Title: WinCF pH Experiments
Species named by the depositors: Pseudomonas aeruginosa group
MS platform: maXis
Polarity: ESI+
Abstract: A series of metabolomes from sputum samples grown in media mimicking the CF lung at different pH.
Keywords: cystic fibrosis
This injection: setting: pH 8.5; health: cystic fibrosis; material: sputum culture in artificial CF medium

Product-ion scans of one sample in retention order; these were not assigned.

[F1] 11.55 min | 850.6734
97.0996 11
115.1130 19
146.9768 13
162.1147 11
164.0058 12
184.0710 24
185.1146 9
191.0822 12
207.0343 10
221.1357 16
230.1680 12
233.1845 9
240.0921 8
243.0333 14
263.9906 10
266.2822 16
355.0685 9
359.2874 10
371.0971 10
401.2757 8
405.2274 11
445.1055 10
554.4088 13
581.1638 10
611.4065 14
704.6617 11
722.5189 12
723.5131 12
762.4343 10
781.5491 11
789.4824 9
794.6038 12
807.9874 9
810.5320 9
836.6641 10
850.6736 100

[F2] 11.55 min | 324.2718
95.0498 13
95.0808 13
99.0109 9
112.0202 12
113.0937 10
119.0795 12
146.0229 9
149.0191 13
154.0673 16
159.0466 10
159.1093 11
170.0765 8
175.1482 13
184.0775 11
211.1792 10
222.1211 9
224.0926 10
224.1492 9
238.0911 17
254.1240 10
256.2774 11
266.1590 10
266.2530 8
269.2194 9
277.2563 9
281.2191 10
282.0713 8
282.1398 11
284.3009 17
295.2094 11
305.2457 9
308.1874 9
312.1714 9
322.2517 13
322.3433 9
324.2708 100

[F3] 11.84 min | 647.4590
99.0383 18
109.0937 19
111.0772 19
113.1356 18
126.9290 19
141.0995 17
163.1586 18
166.0507 17
166.0899 23
167.0820 17
197.8255 20
203.1818 20
209.1527 16
223.1674 18
250.2562 21
260.1924 21
262.2505 29
264.2639 58
265.2493 18
277.2241 20
282.0622 17
282.2771 45
348.1792 17
350.2668 21
362.1669 17
365.2223 18
367.2156 17
441.3168 19
442.3071 21
476.4227 22
495.5629 16
536.5662 19
630.6040 16
644.5756 17
645.6125 17
647.4546 100

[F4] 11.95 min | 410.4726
83.0782 7
87.0993 10
101.0630 8
107.0865 7
113.1489 9
114.1301 8
118.0840 7
123.1156 6
134.0547 6
149.0147 8
150.0672 7
171.0842 7
174.1215 6
177.1616 8
184.0732 8
186.1822 6
186.2199 7
187.2306 7
214.2573 7
224.2093 7
228.2661 7
240.1635 8
242.2841 8
260.2099 7
270.2778 7
277.0882 10
280.1441 8
301.1276 7
338.0776 7
340.3511 8
341.4008 9
358.3055 9
368.3880 11
370.3861 9
393.1749 7
410.4725 100

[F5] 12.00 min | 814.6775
86.0949 8
89.0564 7
107.0835 6
128.0431 6
138.1386 9
146.9883 7
176.0681 6
178.1209 6
183.8921 6
184.0727 100
185.0724 8
207.1208 6
207.9993 6
216.1194 6
217.1639 6
227.1954 7
249.1585 6
264.2698 28
265.2715 25
421.2787 7
604.6024 10
616.6002 24
617.6102 10
617.6966 7
618.6089 8
634.6235 20
635.6194 10
673.6125 8
675.6340 7
675.7346 7
734.4158 6
773.5259 6
781.7631 7
796.6605 9
810.6115 6
812.4990 9

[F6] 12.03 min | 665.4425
109.1023 10
111.1140 9
124.0855 8
133.0918 12
149.1308 10
153.1631 9
208.1828 8
252.2668 22
253.2853 8
260.1691 8
264.2665 100
265.2727 23
266.2794 9
282.2796 19
311.2975 8
313.2787 9
325.1438 8
439.1953 8
477.2923 9
495.2611 12
527.3937 8
551.3304 9
608.4085 9
616.6113 14
628.6010 10
629.3712 12
629.6007 9
648.6285 10
649.6286 9
662.5277 9
662.6277 8
662.6700 12
662.7477 15
663.4675 8
663.6802 8
663.7715 11

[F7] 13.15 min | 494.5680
85.1017 1
102.0870 1
113.1005 1
120.1453 1
123.1186 1
124.0794 1
179.1066 1
184.0731 1
195.1353 1
211.1685 1
222.2168 1
227.1031 1
228.2519 1
242.2856 2
243.2905 1
247.1202 1
254.2819 1
254.3120 1
256.2654 1
268.2962 1
270.2848 1
270.3139 1
282.3147 1
285.1238 1
316.2813 1
323.2160 1
324.3642 1
329.2585 1
369.2934 1
405.8256 1
463.4944 1
490.1210 1
492.5851 1
494.5683 100

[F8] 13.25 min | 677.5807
57.0402 14
83.0600 11
106.9476 11
134.1098 12
139.0603 8
140.0661 100
141.0704 10
161.0637 8
171.1334 10
184.0790 14
201.1098 12
247.1119 10
252.0845 8
278.0284 8
282.2771 9
312.1262 11
327.3091 8
354.1594 9
370.8372 12
381.2097 12
418.3981 9
454.2869 9
455.1644 8
466.5408 8
487.3247 10
518.4850 8
520.4969 9
535.4640 9
538.5231 17
550.4616 9
560.5133 12
593.5599 9
605.4512 9
642.4725 8
675.2886 9
675.4487 8

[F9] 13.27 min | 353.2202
82.0648 11
83.0582 10
95.0829 11
107.0613 8
110.9060 10
118.9647 10
121.0772 12
124.0868 39
128.0631 8
131.0629 7
138.0776 9
139.0838 10
145.0735 9
148.0870 75
149.0832 8
162.0568 9
172.0829 8
185.9542 9
189.1083 13
190.0946 8
193.0965 9
213.1127 9
229.7494 11
230.1396 100
230.1749 17
231.1405 22
232.1510 9
243.0585 8
250.0958 9
252.2014 11
254.1433 11
255.1245 14
271.9829 8
295.1626 10
344.8211 10
353.2174 8

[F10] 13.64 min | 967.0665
131.9889 11
172.8383 9
209.9622 10
282.9220 11
294.0258 10
295.8693 9
297.8626 13
304.9510 10
305.9028 11
306.8979 10
318.9444 12
324.9112 9
359.9362 13
361.8129 15
364.0055 13
381.8037 9
395.9858 9
406.9905 9
421.1920 17
477.1583 11
754.7430 15
798.0463 8
800.3447 15
806.3563 20
809.4185 14
826.1877 11
828.1544 11
834.7057 15
921.9018 10
922.0094 100
923.0057 25
924.5956 9
930.7529 11
959.4861 9
962.9620 13
964.9739 13
